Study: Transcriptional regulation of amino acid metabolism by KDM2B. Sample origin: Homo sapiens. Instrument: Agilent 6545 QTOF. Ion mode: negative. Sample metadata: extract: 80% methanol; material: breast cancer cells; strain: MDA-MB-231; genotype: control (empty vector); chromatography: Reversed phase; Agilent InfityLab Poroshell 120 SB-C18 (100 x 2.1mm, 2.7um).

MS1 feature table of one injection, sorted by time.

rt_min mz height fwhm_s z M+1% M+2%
3.83 429.0746 2.0e5 4 1 24 43
3.83 294.0297 2.0e5 6 1 11 -
3.83 214.0711 1.8e5 4 - - -
3.83 180.0656 1.7e5 4 - - -
3.83 147.0285 1.6e5 4 - - -
3.83 474.0720 1.5e5 5 1 24 -
3.83 190.9971 1.5e5 3 - - -
3.83 329.1501 1.3e5 4 1 22 -
3.83 723.9783 1.2e5 5 1 32 9
3.83 261.0418 1.0e5 7 - - -
3.83 593.1480 9.6e4 4 1 33 -
3.83 202.0374 7.6e4 5 - - -
3.83 351.1320 7.5e4 4 1 22 -
3.83 189.0178 7.4e4 4 - - -
3.83 222.0298 7.4e4 4 - - -
3.83 200.0476 6.8e4 5 - - -
3.83 188.0213 6.3e4 5 - - -
3.83 196.0605 6.2e4 3 - - -
3.83 712.2196 6.0e4 3 1 48 -
3.83 492.2454 5.9e4 3 1 29 -
3.83 413.1021 5.9e4 4 1 21 -
3.83 187.0601 4.5e4 18 - - -
3.83 259.0482 4.4e4 39 - - -
3.83 277.0858 4.2e4 3 - - -
3.83 248.0328 4.2e4 3 - - -
3.83 149.0056 4.2e4 7 - - -
3.84 310.0018 2.1e5 7 - - -
3.84 262.0377 1.7e5 5 - - -
3.84 100.0072 1.3e5 176 - - -
3.84 210.0764 1.2e5 5 1 13 -
3.84 263.0342 1.1e5 5 - - -
3.84 203.0337 1.0e5 8 - - -
3.84 734.1221 8.4e4 6 1 31 7
3.84 234.0253 7.0e4 8 - - -
3.84 419.0468 6.4e4 4 - - -
3.84 135.0093 6.0e4 98 - - -
3.84 235.0219 5.9e4 5 - - -
3.84 216.0379 5.8e4 4 - - -
3.84 428.0664 5.7e4 5 - - -
3.84 209.0274 5.2e4 5 - - -
3.84 212.0922 5.0e4 5 - - -
3.84 289.9446 4.4e4 6 - - -
3.84 406.0480 4.0e4 6 1 15 -
3.84 301.1043 3.8e4 3 - - -
3.84 583.1173 3.8e4 4 1 40 43
3.84 421.0457 3.7e4 5 1 26 59
3.85 291.1023 1.3e5 4 1 12 -
3.85 146.0254 1.1e5 110 - - -
3.85 308.9945 9.0e4 7 - - -
3.85 299.9727 7.4e4 6 1 11 30
3.85 318.0096 5.2e4 7 1 17 -
3.85 143.0700 4.9e4 7 - - -
3.85 244.1297 1.3e5 5 - - -
3.85 509.1384 8.0e4 4 1 23 -
3.85 312.0018 5.1e4 6 - - -
3.86 354.9999 9.4e4 8 - - -
3.86 174.0080 7.1e4 91 - - -
3.87 665.1550 5.7e4 4 1 30 -
3.87 328.1146 5.5e4 4 - - -
3.87 324.9136 4.1e4 8 - - -
3.89 326.9102 3.7e4 8 - - -
3.90 306.0762 7.9e4 9 - - -
3.90 511.1112 6.3e4 4 1 19 -
3.91 235.0716 2.2e5 4 - - -
3.91 201.1233 4.3e4 4 - - -
3.92 258.1458 4.6e4 4 - - -
3.93 330.1666 5.1e4 4 1 22 -
3.93 265.0825 3.0e5 4 1 14 -
3.96 509.1384 9.3e4 4 1 20 10
3.96 576.9098 5.7e4 40 - - -
3.98 247.1118 2.1e5 4 - - -
4.01 221.8509 1.6e5 10 1 25 -
4.01 185.8741 4.7e4 12 - - -
4.01 213.8884 4.7e4 36 - - -
4.01 194.9235 4.4e4 16 - - -
4.02 217.8647 4.5e4 36 - - -
4.03 207.9305 2.4e5 178 - - -
4.03 228.8850 5.4e4 35 - - -
4.03 209.8332 5.3e4 36 - - -
4.03 220.8545 4.5e4 11 - - -
4.04 205.8390 1.6e5 35 - - -
4.04 223.8483 1.5e5 35 - - -
4.04 604.9050 1.0e5 107 - - -
4.04 225.8969 9.3e4 39 - - -
4.04 179.8407 7.2e4 35 - - -
4.04 267.8558 5.1e4 35 - - -
4.04 331.1774 4.4e4 3 - - -
4.04 188.9322 4.3e4 58 - - -
4.04 157.8618 3.9e4 36 - - -
4.05 180.8987 1.5e5 37 - - -
4.05 192.9280 9.6e4 36 - - -
4.05 215.8677 7.7e4 36 - - -
4.05 230.8823 3.9e4 35 - - -
4.06 287.0881 1.2e5 4 - - -
4.06 253.0960 4.8e4 5 - - -
4.07 587.2693 4.9e4 3 1 27 -
4.08 334.0776 6.1e4 4 - - -
4.08 470.2257 5.2e4 4 1 20 -
4.09 179.0340 1.3e5 10 - - -
4.09 330.1664 7.0e4 4 1 20 -
4.10 280.1071 9.4e4 4 - - -
4.10 187.1080 4.6e4 2 - - -
4.10 170.8696 4.6e4 36 - - -
4.10 293.1144 3.3e5 4 1 17 -
4.10 231.1343 3.8e4 2 - - -
4.11 306.0763 2.4e5 5 1 12 -
4.11 406.0926 6.9e4 7 1 21 -
4.11 454.0909 5.6e4 5 1 20 -
4.12 216.9806 8.4e4 3 - - -
4.12 359.0921 8.2e4 4 1 15 -
4.12 136.9084 6.8e4 38 - - -
4.13 143.0700 2.1e5 5 - - -
4.13 187.0600 6.2e4 12 - - -
4.13 182.8957 4.8e4 64 - - -
4.15 173.0444 3.3e5 5 - - -
4.15 259.1301 1.5e5 4 - - -
4.15 317.0985 2.7e5 3 1 14 2
4.15 236.0920 7.7e4 8 - - -
4.15 123.9450 4.3e4 39 - - -
4.16 188.0919 1.3e5 4 - - -
4.16 206.0482 1.1e5 4 - - -
4.16 362.1009 1.1e5 7 - - -
4.16 266.1161 8.6e4 4 1 10 25
4.16 232.1548 6.5e4 4 - - -
4.17 230.0124 1.5e5 4 - - -
4.17 489.1293 6.6e4 3 - - -
4.19 392.1135 3.8e4 5 1 15 -
4.20 437.1681 3.0e5 3 1 19 3
4.20 309.1092 9.5e4 4 1 14 -
4.20 441.1618 5.7e4 3 1 17 -
4.21 231.0441 2.5e5 4 1 10 -
4.21 185.0559 1.2e5 4 - - -
4.21 197.0556 7.1e4 4 - - -
4.22 180.0324 1.2e5 4 - - -
4.23 334.0781 5.3e4 5 - - -
4.23 103.9187 4.2e4 45 - - -
4.25 225.0876 1.5e5 4 1 12 -
4.27 447.2102 8.6e4 5 1 16 -
4.27 450.1186 5.6e4 4 1 20 -
4.28 312.0947 5.1e4 6 - - -
4.28 178.9994 4.6e4 21 - - -
4.28 413.1139 4.5e4 3 1 14 -
4.28 306.0762 4.5e4 4 - - -
4.28 186.0763 4.5e4 4 - - -
4.29 158.0810 7.4e4 3 - - -
4.30 249.0623 5.2e4 3 - - -
4.31 237.1008 1.4e5 4 1 10 31
4.31 355.0967 8.2e4 4 1 19 -
4.31 269.1120 5.3e4 4 - - -
4.31 477.1659 4.4e4 4 1 22 -
4.32 523.1681 3.8e4 4 1 30 -
4.32 594.1605 3.7e4 5 1 22 -
4.33 702.3668 6.4e4 4 1 29 -
4.34 343.0967 3.1e5 4 1 15 4
4.34 236.0920 2.0e5 4 - - -
4.35 234.0253 4.2e4 27 - - -
4.37 481.1071 2.6e5 4 1 18 11
4.38 221.0926 1.6e5 4 1 12 -
4.38 198.9355 1.4e5 272 - - -
4.38 352.0640 8.5e4 4 1 13 12
4.40 236.0593 9.7e4 3 - - -
4.40 258.1458 5.1e4 4 - - -
4.40 291.1022 3.8e4 4 - - -
4.41 202.0709 9.3e4 4 - - -
4.41 177.8437 7.2e4 36 - - -
4.41 259.0481 5.2e4 15 - - -
4.41 209.0274 4.1e4 4 - - -
4.42 221.8509 1.6e5 22 - - -
4.42 267.1113 8.5e4 4 1 8 30
4.42 265.8586 4.7e4 35 - - -
4.43 229.8816 1.0e5 35 - - -
4.44 331.1515 6.1e4 6 1 16 -
4.44 318.1091 5.7e4 4 1 17 -
4.45 263.0342 8.5e4 18 - - -
4.46 133.0301 9.9e4 261 - - -
4.46 667.1703 9.1e4 4 1 33 12
4.48 261.0548 1.3e5 6 - - -
4.49 491.1819 3.7e5 4 1 26 -
4.49 194.0345 2.2e5 219 - - -
4.49 306.0763 1.3e5 4 - - -
4.49 327.0685 4.3e4 3 - - -
4.50 447.2090 8.0e4 4 1 20 -
4.51 295.1060 5.7e4 5 - - -
4.52 478.2408 3.4e5 3 1 22 -
4.52 276.0617 2.4e5 5 1 13 33
4.52 193.8145 1.2e5 11 - - -
4.52 348.0613 1.2e5 5 - - -
4.52 280.0759 8.3e4 4 - - -
4.52 294.1196 7.3e4 5 - - -
4.52 314.1351 6.8e4 4 - - -
4.52 521.1659 4.7e4 3 - - -
4.52 322.0950 4.6e4 4 - - -
4.52 778.0127 4.0e4 3 - - -
4.54 445.1991 3.2e5 3 1 27 -
4.54 459.1954 3.1e5 3 1 24 -
4.54 382.9381 3.0e5 5 1 11 9
4.54 302.1050 3.0e5 4 1 15 13
4.54 318.0276 2.2e5 5 1 13 -
4.54 317.0195 2.1e5 5 - - -
4.54 88.0388 2.1e5 4 - - -
4.54 201.8013 2.0e5 51 - - -
4.54 264.1088 1.8e5 4 1 13 -
4.54 404.9405 1.5e5 5 1 36 89
4.54 243.1027 1.4e5 4 - - -
4.54 344.1460 1.4e5 5 1 16 -
4.54 306.9915 1.4e5 5 - - -
4.54 490.1252 1.2e5 4 - - -
4.54 444.2031 9.7e4 3 - - -
4.54 271.0148 8.9e4 4 - - -
4.54 471.1955 8.8e4 3 - - -
4.54 301.1084 8.8e4 4 - - -
4.54 288.1062 8.3e4 4 - - -
4.54 526.1019 8.0e4 4 - - -
4.54 307.9994 7.7e4 5 - - -
4.54 320.1152 7.5e4 4 - - -
4.54 209.0032 6.3e4 64 - - -
4.54 376.9494 5.9e4 5 - - -
4.54 226.0881 5.9e4 4 - - -
4.54 346.9617 5.5e4 4 - - -
4.54 475.1507 5.3e4 5 - - -
4.54 527.1089 5.3e4 3 - - -
4.54 324.1277 4.9e4 3 - - -
4.54 364.0335 4.7e4 5 - - -
4.54 366.0338 4.7e4 5 - - -
4.54 470.1990 4.6e4 3 - - -
4.54 463.2098 4.3e4 3 - - -
4.54 178.0233 4.2e4 71 - - -
4.54 493.5589 4.2e4 3 - - -
4.54 345.9731 3.8e4 3 - - -
4.55 464.2249 1.8e5 3 1 22 -
4.55 176.0240 1.6e5 14 - - -
4.55 652.2120 6.2e4 4 - - -
4.55 331.1173 5.9e4 5 - - -
4.55 272.0231 5.6e4 5 - - -
4.55 308.9883 5.2e4 4 - - -
4.55 290.1051 4.2e4 5 - - -
4.56 99.0073 6.8e4 172 - - -
4.56 408.9347 4.2e4 5 - - -
4.57 227.1031 1.9e5 4 - - -
4.57 130.0859 6.7e4 4 - - -
4.57 372.1407 6.6e4 5 - - -
4.58 204.0166 1.2e5 15 - - -
4.59 165.0202 1.7e5 125 - - -
4.59 116.0338 1.2e5 87 - - -
4.62 192.9280 9.0e4 23 - - -
4.63 205.8390 1.2e5 24 - - -
4.63 279.0837 9.0e4 4 1 11 -
4.63 178.9994 3.8e4 23 - - -
4.63 380.1828 2.4e5 4 1 17 3
4.63 541.1607 5.1e4 4 1 27 -
4.66 220.0973 9.0e4 4 - - -
4.66 102.9553 8.1e4 14 - - -
4.68 185.0559 1.7e5 7 - - -
4.68 357.0885 1.3e5 4 1 18 -
4.68 161.0445 1.2e5 3 - - -
4.68 267.0210 5.9e4 6 - - -
4.69 197.0557 9.4e4 6 1 8 -
4.69 229.1553 5.9e4 3 1 9 -
4.71 359.0922 1.3e5 4 1 15 4
4.71 303.0651 1.2e5 4 - - -
4.71 259.0481 5.0e4 5 - - -
4.71 211.8733 4.5e4 70 - - -
4.72 233.0963 2.9e5 4 - - -
4.72 364.1519 7.5e4 4 1 19 -
4.73 481.1076 6.1e4 4 1 18 -
4.74 127.0388 9.8e4 5 - - -
4.77 179.8407 7.7e4 24 - - -
4.77 206.0483 4.7e4 4 - - -
4.78 221.8509 1.8e5 21 1 25 90
4.78 265.8586 5.2e4 23 - - -
4.78 230.8823 4.3e4 24 - - -
4.79 177.8437 8.1e4 24 - - -
4.79 215.8677 6.6e4 24 - - -
4.79 228.8849 6.1e4 24 - - -
4.79 130.0496 4.9e4 67 - - -
4.79 213.8884 4.1e4 19 - - -
4.80 267.8558 4.6e4 24 - - -
4.80 220.8545 4.1e4 24 - - -
4.81 229.8816 1.1e5 24 - - -
4.81 185.8741 4.2e4 24 - - -
4.81 217.8647 3.8e4 24 - - -
4.82 149.0263 4.2e4 3 - - -
4.83 204.0870 2.8e5 3 - - -
4.83 822.4022 6.7e4 4 1 40 10
4.84 161.0252 9.7e4 39 - - -
4.84 380.1460 7.3e4 4 1 17 -
4.84 454.6443 5.6e4 5 2 51 -
4.85 103.9187 3.8e4 34 - - -
4.85 287.0805 4.0e4 4 - - -
4.87 258.1458 2.3e5 4 - - -
4.87 160.8407 2.0e5 27 - - -
4.87 305.0807 1.6e5 4 - - -
4.87 102.9553 8.1e4 7 - - -
4.87 385.2569 6.4e4 4 1 18 -
4.89 309.1122 1.3e5 4 1 12 -
4.90 381.1304 6.1e4 4 - - -
4.90 314.0914 4.9e4 4 - - -
4.90 295.0963 2.7e5 4 1 13 4
4.90 355.0966 5.0e4 4 1 20 -
4.92 382.1008 1.4e5 4 1 17 -
4.92 204.0165 1.3e5 6 - - -
4.92 502.2518 1.2e5 4 1 22 -
4.92 232.0643 7.5e4 5 - - -
4.93 432.1080 8.2e4 11 1 19 -
4.93 203.0337 5.1e4 23 - - -
4.94 162.8379 1.8e5 66 - - -
4.94 176.0243 1.3e5 38 - - -
4.94 390.1334 6.1e4 5 1 15 -
4.96 163.0408 1.2e5 200 - - -
4.96 491.1827 7.3e4 4 1 24 -
4.97 143.0700 1.5e5 6 - - -
4.97 241.0102 5.5e4 77 - - -
4.98 187.0601 1.5e5 6 - - -
4.98 421.1724 5.1e4 4 1 28 -
4.98 434.2138 4.6e4 5 1 15 -
4.98 196.0344 4.4e4 161 - - -
5.00 585.3253 4.5e4 4 1 42 -
5.01 289.0580 1.1e5 187 - - -
5.01 209.0272 7.0e4 10 - - -
5.01 338.9832 4.4e4 5 - - -
5.01 233.0298 4.1e4 53 - - -
5.01 229.0715 3.9e4 11 - - -
5.02 243.0443 3.9e5 4 1 10 -
5.02 292.1299 3.9e5 4 1 15 -
5.02 349.0131 2.1e5 5 1 15 27
5.02 429.1542 1.8e5 3 1 30 -
5.02 116.0490 1.6e5 2 - - -
5.02 365.1358 1.6e5 5 1 18 -
5.02 394.0100 1.4e5 5 1 16 -
5.02 231.0866 1.2e5 70 - - -
5.02 333.0402 1.1e5 5 1 16 -
5.02 220.0290 9.0e4 7 - - -
5.02 202.0374 8.4e4 8 - - -
5.02 301.0592 8.2e4 4 - - -
5.02 234.0254 7.7e4 71 - - -
5.02 235.0218 6.6e4 23 - - -
5.02 552.0944 6.5e4 4 1 25 -
5.02 348.0045 6.5e4 5 - - -
5.02 507.0962 6.4e4 4 1 26 31
5.02 189.0177 6.1e4 105 - - -
5.02 179.0168 5.6e4 4 - - -
5.02 188.0214 5.3e4 28 - - -
5.02 142.0650 4.5e4 4 - - -
5.02 411.1404 4.3e4 4 1 21 -
5.02 401.1113 3.9e4 4 1 19 30
5.02 611.2624 3.8e4 3 1 47 -
5.03 261.0414 3.1e5 8 - - -
5.03 221.0921 1.3e5 3 - - -
5.03 190.0178 9.4e4 8 - - -
5.03 248.0412 6.3e4 7 - - -
5.03 443.1481 4.7e4 3 1 32 -
5.03 287.0441 4.3e4 5 - - -
5.03 762.9904 3.9e4 4 1 34 -
5.03 206.0321 3.8e4 22 - - -
5.03 171.0652 3.7e4 37 - - -
5.06 305.0490 6.5e4 18 - - -
5.06 337.1038 6.2e4 4 1 13 -
5.08 364.1519 8.7e4 4 - - -
5.08 268.0827 5.0e4 4 - - -
5.09 316.1512 1.1e5 5 - - -
5.09 401.1682 9.2e4 4 1 16 -
5.09 291.1023 7.3e4 4 - - -
5.10 293.1505 1.7e5 4 1 16 -
5.10 201.8014 9.8e4 33 - - -
5.10 164.0236 4.6e4 116 - - -
5.10 185.8741 4.2e4 30 - - -
5.11 317.1348 8.3e4 4 1 15 -
5.11 209.0032 6.3e4 26 - - -
5.11 193.8145 5.1e4 32 - - -
5.11 118.0495 3.7e4 121 - - -
5.12 221.8509 1.5e5 5 - - -
5.12 229.8816 9.7e4 119 - - -
5.12 360.4125 5.1e4 142 - - -
5.13 228.8850 5.3e4 75 - - -
5.14 229.1554 1.4e5 4 1 12 -
5.14 223.8483 1.4e5 29 - - -
5.14 205.8390 9.1e4 30 - - -
5.14 249.0204 4.6e4 5 - - -
5.14 267.8559 3.9e4 30 1 23 36
5.14 265.8587 3.8e4 31 - - -
5.15 102.9553 8.2e4 14 - - -
5.15 177.8437 6.9e4 30 - - -
5.15 222.8518 4.0e4 29 - - -
5.18 220.8545 4.0e4 29 - - -
5.19 193.0156 6.8e4 38 - - -
5.19 179.0167 3.9e4 19 - - -
5.19 232.0643 5.5e4 9 - - -
5.20 345.1782 1.5e5 4 1 17 -
5.20 144.0338 6.7e4 26 - - -
5.20 249.0378 6.0e4 4 - - -
5.20 390.1334 5.7e4 4 1 15 -
5.20 305.9151 4.2e4 4 - - -
5.22 171.0111 8.4e4 5 - - -
5.23 305.1173 9.1e4 2 - - -
5.23 355.0967 6.6e4 8 - - -
5.24 309.1126 1.4e5 3 1 13 5
5.24 272.1616 4.8e4 4 - - -
5.24 308.1386 4.0e4 4 - - -
5.25 318.1669 1.2e5 4 - - -
5.25 301.0961 4.8e4 4 - - -
